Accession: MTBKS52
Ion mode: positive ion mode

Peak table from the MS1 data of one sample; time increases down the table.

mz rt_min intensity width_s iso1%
632.561 14.76 1.9e1 5 -
540.500 14.76 1.6e1 8 -
648.582 14.77 2.3e1 8 -
506.428 14.77 1.9e1 4 -
468.236 14.78 1.4e1 4 -
141.988 14.79 4.1e1 7 -
540.161 14.80 5.0e1 3 -
550.499 14.80 1.7e1 4 -
624.743 14.80 1.4e1 5 -
691.388 14.81 6.9e1 13 -
743.371 14.81 5.6e1 4 -
625.266 14.81 4.2e1 5 -
705.333 14.81 2.5e1 6 -
754.445 14.81 2.4e1 5 -
550.479 14.81 1.7e1 6 -
607.120 14.81 1.7e1 5 -
911.218 14.81 1.7e1 6 -
578.131 14.82 1.9e1 5 -
813.295 14.82 1.7e1 5 -
384.664 14.82 1.6e1 9 -
156.987 14.82 1.4e1 8 -
270.083 14.82 7.6e1 5 -
531.358 14.82 2.3e1 5 -
622.577 14.82 2.2e1 6 -
610.586 14.82 1.7e1 4 -
101.512 14.82 1.5e1 5 -
767.371 14.83 3.5e1 4 -
508.444 14.83 2.3e1 4 -
626.278 14.83 1.8e1 6 -
609.134 14.83 1.8e1 9 -
354.323 14.84 6.3e1 2 -
376.298 14.84 4.0e1 3 -
186.979 14.84 3.4e1 4 -
634.573 14.84 2.4e1 7 -
454.419 14.84 1.2e1 5 -
540.154 14.85 3.8e1 3 -
182.962 14.85 3.7e1 8 -
662.604 14.85 1.8e1 5 -
649.338 14.85 1.3e1 4 -
874.432 14.86 5.2e1 5 -
